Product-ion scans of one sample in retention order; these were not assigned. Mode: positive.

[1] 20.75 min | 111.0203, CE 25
strong (>30%): 77.9988 87.0041 88.0043
medium (5-30%): 69.0447 72.9372 90.9477 96.0093 97.0095 108.9583
weak (<5%): 100.0109 100.0142 111.0202

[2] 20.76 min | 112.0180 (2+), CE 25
strong (>30%): 88.0042 89.0020 98.0072 99.5122 115.9640
medium (5-30%): 79.4981 88.5032 88.5060 90.5070 97.0095 100.0141 100.5098 112.0180 116.9718 117.9594 118.9673 133.9746 135.9700 202.0777
weak (<5%): 108.5175 150.8649 213.2189

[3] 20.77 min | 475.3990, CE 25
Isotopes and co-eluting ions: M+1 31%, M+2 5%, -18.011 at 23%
strong (>30%): 171.0140 475.3993
medium (5-30%): 153.0034 155.0191 172.0137 194.0303 202.0777 221.1025 223.1181 239.1129 391.3056 392.3098
weak (<5%): 89.0598 137.0086 150.9347 240.1140 407.2998 457.3891

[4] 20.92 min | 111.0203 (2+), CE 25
strong (>30%): 77.9988 87.0041 88.0043 99.5122 113.9636 115.9640
medium (5-30%): 69.0448 87.5056 88.5032 89.5068 90.5069 90.9477 96.0094 97.0095 98.5120 111.0203 116.9718 131.9742 133.9746
weak (<5%): 78.9989 100.0110 202.0777

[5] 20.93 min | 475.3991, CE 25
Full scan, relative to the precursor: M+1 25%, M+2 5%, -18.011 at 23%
strong (>30%): 171.0139 239.1130 475.3992
medium (5-30%): 155.0190 172.0136 194.0300 202.0777 223.1180 262.1288 391.3060 392.3085 407.3004
weak (<5%): 89.0599 133.0861 153.0039 178.0344 240.1138 414.3205 421.3106 459.2807

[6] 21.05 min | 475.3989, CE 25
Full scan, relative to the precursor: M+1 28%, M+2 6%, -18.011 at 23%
strong (>30%): 171.0140 475.3996
medium (5-30%): 153.0034 155.0190 172.0138 202.0777 221.1022 223.1183 239.1129 391.3057 407.2995 457.3890
weak (<5%): 133.0860 137.0083 194.0294 234.0093 240.1149 392.3084 434.2993 458.3911 459.2799

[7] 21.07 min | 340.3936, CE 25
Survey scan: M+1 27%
strong (>30%): 340.3935
weak (<5%): 60.0810 202.0777

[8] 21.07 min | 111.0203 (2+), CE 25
strong (>30%): 77.9988 87.0041 88.0042 98.5119 99.5122 113.9636 115.9640
medium (5-30%): 69.0448 78.9990 88.5032 89.5068 90.5069 90.9476 97.0095 111.0202 116.9718 131.9741 133.9746 202.0777
weak (<5%): 72.9371 88.5061 154.9902

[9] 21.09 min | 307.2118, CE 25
strong (>30%): 171.0140 239.1129 307.2120
medium (5-30%): 155.0190 194.0295 202.0777 223.1177 252.9783 301.9835

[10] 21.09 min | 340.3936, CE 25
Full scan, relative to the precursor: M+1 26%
strong (>30%): 340.3937
weak (<5%): 60.0809 85.1008 106.0353 150.9341 150.9409 201.9233 202.0777 308.7241 327.7335

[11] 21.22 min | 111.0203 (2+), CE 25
strong (>30%): 87.0041 88.0043 99.5122 113.9636 115.9640
medium (5-30%): 69.0448 77.9988 87.5058 88.5031 89.5069 90.9477 97.0095 98.5120 111.0203 116.9719 131.9742 133.9746
weak (<5%): 88.5061 96.0093 99.0137 100.0110 202.0777

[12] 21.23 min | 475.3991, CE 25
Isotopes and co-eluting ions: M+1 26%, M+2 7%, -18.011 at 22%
strong (>30%): 171.0139 239.1129 475.3995
medium (5-30%): 155.0191 172.0138 194.0300 223.1178 262.1292 391.3055 407.2996
weak (<5%): 133.0858 153.0033 178.0350 202.0777 240.1140 414.3227

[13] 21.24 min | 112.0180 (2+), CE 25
strong (>30%): 88.0043 89.0020 97.0095 99.5122 100.5099 115.9640 117.9594
medium (5-30%): 78.9990 88.5032 88.5061 98.0072 100.0108 100.0142 116.9619 116.9718 118.9672 133.9745 135.9698 150.9441 202.0777
weak (<5%): 136.8392 173.5467

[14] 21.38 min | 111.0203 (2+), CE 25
strong (>30%): 77.9988 87.0041 88.0042 98.5120 99.5122 113.9636 115.9640
medium (5-30%): 69.0448 87.5056 88.5031 89.5067 90.9477 97.0095 111.0203 116.9718 131.9742 133.9745 173.5470 202.0777
weak (<5%): 78.9990 90.5069 100.0110

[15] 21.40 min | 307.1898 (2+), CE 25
strong (>30%): 171.0140 173.5448 202.0777 239.1131
medium (5-30%): 82.6335 95.1395 102.7037 136.1678 153.0035 153.2264 155.0192 180.9688 221.1023 223.1177 237.5571 272.5828 289.2011 290.2029 295.0111 379.2570 474.7473 505.7879

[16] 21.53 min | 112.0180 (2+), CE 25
strong (>30%): 88.0043 89.0020 99.5122 115.9640
medium (5-30%): 78.9989 88.5031 88.5061 90.5068 91.5046 97.0095 98.0072 100.0108 100.0141 100.5098 116.9617 116.9717 117.9593 118.9673 133.9746 135.9702 173.5449 202.0777

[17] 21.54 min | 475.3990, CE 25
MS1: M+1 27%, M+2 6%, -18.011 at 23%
strong (>30%): 171.0139 475.3997
medium (5-30%): 153.0034 155.0190 172.0137 221.1023 223.1180 239.1130 391.3055 457.3889 458.3918
weak (<5%): 133.0860 137.0087 194.0299 202.0777 240.1137 389.2901 392.3073 407.3009 433.2966 434.3014 459.2806

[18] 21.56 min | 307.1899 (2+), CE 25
strong (>30%): 171.0138 173.5427 202.0777 221.1026 239.1131 289.2017
medium (5-30%): 76.7916 104.7341 153.0033 155.0192 164.1967 167.4194 173.5503 184.9364 197.7105 223.1176 242.3266 339.5686 351.4520 399.4426

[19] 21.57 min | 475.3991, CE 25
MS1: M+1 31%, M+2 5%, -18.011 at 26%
strong (>30%): 171.0139 239.1128 475.3994
medium (5-30%): 133.0857 153.0030 155.0190 172.0137 173.0110 194.0299 202.0777 223.1183 240.1146 241.1099 262.1288 391.3061 392.3083
weak (<5%): 89.0596 178.0350 224.1200 408.3013 457.3865 459.2797

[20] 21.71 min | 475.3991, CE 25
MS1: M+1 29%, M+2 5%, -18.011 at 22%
strong (>30%): 171.0140 475.3997
medium (5-30%): 153.0034 155.0190 221.1023 223.1180 239.1130 391.3057 457.3894
weak (<5%): 133.0862 137.0085 172.0135 194.0302 202.0777 240.1152 262.1286 389.2909 392.3073 407.3008 435.2968 458.3910 459.2798

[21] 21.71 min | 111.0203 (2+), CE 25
strong (>30%): 69.0448 87.0041 96.0093 97.0095 98.5120 99.5122 108.5175 111.0203 113.9636 115.9640 131.9742
medium (5-30%): 88.5032 97.5084 99.0136 100.0111 106.0149 116.9718 120.0254 133.9746 154.9902 156.9905 202.0777

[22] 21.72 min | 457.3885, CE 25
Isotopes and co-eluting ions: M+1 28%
strong (>30%): 88.0757 150.9299 150.9370 150.9435 171.0143 201.0706 202.0777 360.7301 393.2674 424.2531
medium (5-30%): 149.0468 153.0474 202.1789 410.2216 452.9873

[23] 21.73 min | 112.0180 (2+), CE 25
strong (>30%): 97.0095 98.0072 99.5122 108.5175 109.5153 112.0180 115.9641
medium (5-30%): 88.0043 88.5032 100.0110 100.5100 106.0148 107.0125 116.9719 117.9594 118.9671 121.0233 133.9747 134.9725 135.9701 156.9905 202.0777

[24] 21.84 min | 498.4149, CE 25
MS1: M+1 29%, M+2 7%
strong (>30%): 171.0139 475.3990 476.4016
medium (5-30%): 153.0034 155.0190 172.0135 221.1023 223.1181 239.1129 391.3055 457.3888 458.3914
weak (<5%): 137.0085 194.0299 240.1141 389.2901 392.3078 407.3005

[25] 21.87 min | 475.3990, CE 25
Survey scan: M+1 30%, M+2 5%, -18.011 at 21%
strong (>30%): 171.0139 475.3996
medium (5-30%): 153.0034 155.0190 172.0138 221.1024 223.1182 239.1130 391.3059 457.3891
weak (<5%): 137.0085 194.0295 202.0777 240.1141 389.2901 392.3078 407.3004 434.2987 458.3920 459.2815

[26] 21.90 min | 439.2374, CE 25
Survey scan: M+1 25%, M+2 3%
strong (>30%): 69.0449 129.0546 184.0180 188.0129 202.0777 226.0658 377.0417
medium (5-30%): 103.8793

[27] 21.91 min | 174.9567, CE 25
strong (>30%): 55.9121 86.0965 119.0864 128.1069 151.9405
medium (5-30%): 52.0525 57.0813 62.0195

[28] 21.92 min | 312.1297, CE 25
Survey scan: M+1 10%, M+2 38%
strong (>30%): 91.0543 116.9717 118.9671 140.0004 149.0231 174.9898 177.0053 179.0009 202.0777 288.1107 290.1060 293.2113
medium (5-30%): 139.9874 141.9959 173.0110 173.9858 176.9857 189.0055 209.1174 237.1124 289.1137 294.2146

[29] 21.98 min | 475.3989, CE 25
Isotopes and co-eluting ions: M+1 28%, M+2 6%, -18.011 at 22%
strong (>30%): 171.0139 239.1129 475.3996
medium (5-30%): 155.0190 172.0136 194.0300 223.1181 262.1290 391.3058
weak (<5%): 153.0033 178.0350 202.0777 240.1148 246.1339 392.3075 407.3008

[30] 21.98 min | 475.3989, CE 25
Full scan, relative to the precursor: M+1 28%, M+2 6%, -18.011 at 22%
strong (>30%): 153.0034 171.0139
medium (5-30%): 154.0031 155.0191 172.0138 173.0110 202.0777 221.1025 239.1129 240.1141 391.3055 392.3083 475.3995
weak (<5%): 89.0600 133.0859 137.0085 156.0182 222.1042 223.1183 457.3898 458.3891 459.2793

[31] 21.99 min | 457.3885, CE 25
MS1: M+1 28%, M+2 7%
strong (>30%): 88.0756 114.9793 125.0239 150.9025 150.9366 171.0137 202.0777 239.7988 280.0217 329.0772 342.2244

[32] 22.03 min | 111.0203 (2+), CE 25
strong (>30%): 69.0448 87.0040 96.0093 97.0095 98.5120 99.5122 108.5175 111.0202 113.9636 115.9640 131.9742 133.9747
medium (5-30%): 88.0042 88.5031 99.0135 100.0110 106.0148 116.9718 154.9902 156.9905 173.5468 202.0777

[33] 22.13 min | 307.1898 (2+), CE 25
strong (>30%): 171.0139 202.0777 239.1132
medium (5-30%): 85.2637 95.7113 104.9861 118.6416 153.0031 155.0190 173.5474 221.1019 223.1177 255.0510 267.1046 275.6583 289.2019 292.2802 309.9949 356.5019 434.0591 574.4040 597.8929

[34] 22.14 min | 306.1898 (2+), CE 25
strong (>30%): 150.9299 150.9359 153.0032 160.1511 171.0139 173.5440 202.0777 239.1127 240.3990 241.1257 289.2009 554.5833
medium (5-30%): 76.8889 88.8750 89.6914 107.3394 150.9718 155.0102 253.8871 311.9192 609.4650

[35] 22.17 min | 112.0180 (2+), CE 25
strong (>30%): 88.0042 88.5032 89.0020 97.0094 99.5122 100.5099 115.9639 117.9594
medium (5-30%): 79.4980 88.5061 91.0061 91.5049 98.0072 100.0110 100.0142 116.9616 116.9717 133.9745 135.9700 138.9796 173.5464 202.0777

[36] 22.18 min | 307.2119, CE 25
strong (>30%): 153.0035 171.0139 202.0777 239.1132 307.2123
medium (5-30%): 98.9841 147.8719 150.9157 150.9276 150.9345 155.0186 172.0135 189.0709 221.1027 223.1197 289.2013

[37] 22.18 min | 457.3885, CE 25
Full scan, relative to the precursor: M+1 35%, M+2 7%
strong (>30%): 88.0757 106.9897 171.0140 202.0777
medium (5-30%): 67.9722 123.9619 432.0501

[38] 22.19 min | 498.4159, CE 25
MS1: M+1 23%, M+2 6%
strong (>30%): 171.0139 239.1129 475.3989 476.4016
medium (5-30%): 153.0033 155.0190 172.0135 221.1023 223.1180 391.3054 457.3888
weak (<5%): 137.0085 184.0733 194.0300 240.1140 389.2900 392.3077 407.3004 458.3911

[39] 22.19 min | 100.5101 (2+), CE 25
strong (>30%): 60.0444
medium (5-30%): 55.0543 83.0856

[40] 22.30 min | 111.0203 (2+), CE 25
strong (>30%): 69.0448 87.0041 96.0093 97.0095 98.5120 99.5121 108.5175 111.0202 113.9636 115.9640 131.9742
medium (5-30%): 88.0042 88.5033 100.0111 106.0148 116.9719 133.9745 139.9879 154.9903 156.9905 173.5443 202.0777

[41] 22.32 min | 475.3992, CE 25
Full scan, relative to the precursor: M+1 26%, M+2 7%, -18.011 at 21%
strong (>30%): 171.0140 475.3995
medium (5-30%): 153.0034 155.0190 172.0136 221.1024 223.1181 239.1130 391.3057 457.3889
weak (<5%): 133.0861 137.0085 154.0029 194.0297 202.0777 240.1142 262.1297 389.2892 392.3078 407.3000 434.3016 458.3915

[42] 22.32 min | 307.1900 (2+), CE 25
strong (>30%): 171.0139 173.5461 202.0777 239.1132
medium (5-30%): 80.4122 83.0957 88.4628 90.0951 140.8282 142.3037 170.8243 192.8545 194.0296 213.5751 237.3697 240.1144 307.1940 330.2288 364.6845 515.4939

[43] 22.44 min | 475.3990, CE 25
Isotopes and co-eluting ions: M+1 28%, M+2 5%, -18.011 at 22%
strong (>30%): 171.0139 239.1130 475.3995
medium (5-30%): 155.0190 172.0135 194.0300 223.1179 262.1290 391.3059 407.3007
weak (<5%): 133.0858 153.0037 178.0350 202.0777 240.1137 246.1342 392.3082 414.3216 457.3886 459.2803

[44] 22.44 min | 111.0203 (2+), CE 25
strong (>30%): 69.0448 87.0041 88.0042 97.0095 99.5122 113.9636 115.9640
medium (5-30%): 77.9988 78.9991 79.4982 88.5032 89.5068 90.9479 96.0094 98.5120 100.0109 111.0202 116.9718 131.9742 133.9746 138.9800 202.0777

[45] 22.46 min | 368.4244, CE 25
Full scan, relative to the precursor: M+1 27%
strong (>30%): 368.4244
weak (<5%): 368.3698

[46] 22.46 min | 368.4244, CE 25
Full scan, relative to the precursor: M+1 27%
strong (>30%): 368.4247
weak (<5%): 368.3696

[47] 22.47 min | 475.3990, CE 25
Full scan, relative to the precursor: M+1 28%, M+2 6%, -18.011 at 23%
strong (>30%): 171.0140 475.3996
medium (5-30%): 153.0034 155.0191 172.0137 173.0107 202.0777 221.1022 223.1181 239.1129 240.1138 391.3055 392.3083 457.3893 458.3909
weak (<5%): 89.0599 133.0857 154.0030 156.0188 194.0297 222.1035 459.3895

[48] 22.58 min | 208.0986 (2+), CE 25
strong (>30%): 115.9640 117.9594
medium (5-30%): 84.9598 99.2077 116.9716 125.9862 126.9720 133.9745 135.9702 143.9968 144.9826 150.9313 150.9379 156.9910 165.1136 165.9915 167.9861 173.5425 184.0014 185.9974 202.0777 310.9774

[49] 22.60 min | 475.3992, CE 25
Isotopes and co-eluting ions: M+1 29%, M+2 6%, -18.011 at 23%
strong (>30%): 171.0140 475.3995
medium (5-30%): 153.0034 155.0190 221.1025 223.1180 239.1129 391.3055 457.3890
weak (<5%): 137.0085 172.0137 194.0299 202.0777 240.1139 262.1291 389.2905 392.3079 407.3012 434.3008 458.3918

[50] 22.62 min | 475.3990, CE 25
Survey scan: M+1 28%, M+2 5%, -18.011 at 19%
strong (>30%): 171.0140 239.1130 475.3997
medium (5-30%): 155.0190 172.0137 173.0108 194.0300 223.1180 240.1144 262.1292 391.3057 392.3079
weak (<5%): 89.0600 153.0035 156.0187 178.0349 202.0777 241.1092 246.1334 407.3006 408.3020 459.2784

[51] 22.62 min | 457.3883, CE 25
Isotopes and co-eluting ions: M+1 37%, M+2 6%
strong (>30%): 73.8766 88.0758 140.0488 171.0138 187.9633 202.0777 269.3051 326.2808 438.4868
medium (5-30%): 69.0275 82.0475

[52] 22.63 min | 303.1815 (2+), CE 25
strong (>30%): 150.9353 150.9424 164.7460 173.5431 202.0777 241.0221 291.6991 303.1808
medium (5-30%): 91.4554 108.8028 114.5951 125.7371 146.3248 150.9287 186.0063 305.5915

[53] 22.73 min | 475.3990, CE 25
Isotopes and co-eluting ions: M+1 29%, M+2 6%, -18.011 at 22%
strong (>30%): 171.0140 239.1129 475.3996
medium (5-30%): 155.0191 172.0137 194.0300 223.1180 262.1290 391.3057 407.3009
weak (<5%): 153.0035 178.0351 202.0777 240.1144 246.1346 392.3085 414.3206 434.2998 457.3900

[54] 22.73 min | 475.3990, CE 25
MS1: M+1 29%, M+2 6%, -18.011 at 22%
strong (>30%): 153.0034 171.0139 475.3996
medium (5-30%): 154.0031 155.0191 172.0138 173.0108 194.0300 221.1025 223.1180 239.1130 240.1147 391.3056 392.3075 457.3896 458.3915
weak (<5%): 89.0599 137.0084 202.0777 222.1037 393.3058 459.2818

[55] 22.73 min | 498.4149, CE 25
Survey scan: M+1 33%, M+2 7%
strong (>30%): 171.0139 239.1129 475.3994 476.4019
medium (5-30%): 153.0034 155.0191 172.0138 221.1024 223.1181 391.3057 392.3080 457.3889
weak (<5%): 137.0085 194.0300 240.1146 389.2902 407.3005 458.3920

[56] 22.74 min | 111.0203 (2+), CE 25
strong (>30%): 69.0448 87.0041 88.0043 97.0095 99.5121 113.9636 115.9640
medium (5-30%): 77.9988 79.4979 88.5032 89.5068 90.5068 96.0095 98.5120 100.0109 111.0202 116.9621 116.9718 131.9740 133.9745 154.9903 202.0777

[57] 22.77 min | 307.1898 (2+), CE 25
strong (>30%): 171.0139 202.0777 239.1128 289.2014
medium (5-30%): 76.6918 88.8116 92.9190 93.3547 100.7549 111.4782 119.1184 127.0395 150.9320 153.0034 153.7091 155.0191 221.1025 323.2499 474.0783 603.0012

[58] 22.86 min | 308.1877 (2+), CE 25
strong (>30%): 171.0140 173.5412 173.5486 194.0300 202.0777 231.2776 239.1132 275.0492
medium (5-30%): 83.7714 167.3639 198.2744 284.4727 291.1575 340.9201 455.5536

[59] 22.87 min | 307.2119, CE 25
strong (>30%): 171.0139 202.0777 239.1131 307.2122
medium (5-30%): 98.9841 101.1209 155.0188 194.0298 223.1177

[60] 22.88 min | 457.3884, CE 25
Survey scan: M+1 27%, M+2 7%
strong (>30%): 88.0758 150.9312 150.9379 171.0138 202.0777
medium (5-30%): 80.0271 150.9131 172.0267 210.1214 434.8733

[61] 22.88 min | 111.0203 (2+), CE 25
strong (>30%): 69.0448 87.0040 97.0095 98.5120 99.5122 108.5175 111.0202 113.9636 115.9640 131.9742
medium (5-30%): 88.0042 88.5032 96.0093 100.0111 106.0148 116.9718 133.9745 138.9798 154.9902 156.9906 173.5431 202.0777

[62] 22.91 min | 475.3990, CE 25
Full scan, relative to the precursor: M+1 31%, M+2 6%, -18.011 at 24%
strong (>30%): 171.0139 239.1129 475.3994
medium (5-30%): 155.0190 172.0137 194.0299 223.1181 262.1288 391.3056 407.3006
weak (<5%): 153.0034 178.0349 202.0777 240.1143 246.1340 392.3080 414.3213

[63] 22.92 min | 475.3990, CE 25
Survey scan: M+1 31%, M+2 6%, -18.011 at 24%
strong (>30%): 171.0140 475.3994
medium (5-30%): 153.0033 154.0030 155.0190 172.0137 173.0108 221.1024 222.1038 223.1179 239.1130 240.1139 391.3058 392.3076 457.3891 458.3922
weak (<5%): 194.0298 202.0777 241.1098 393.3070 407.3007 459.3913

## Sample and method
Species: Homo sapiens
Acquired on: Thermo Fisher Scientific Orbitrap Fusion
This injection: extract: methanol; clinical group: maternal vitamin D sufficient (25-D >45 ng/mL); material: breast milk; sample source: Maternal Breast Milk MS Ionization; chromatography: Reversed phase; Phenomenex Luna C18 (100 mm x 1 mm, 3-micron, 100 angstrom Pore); vitamin d status: High
Title: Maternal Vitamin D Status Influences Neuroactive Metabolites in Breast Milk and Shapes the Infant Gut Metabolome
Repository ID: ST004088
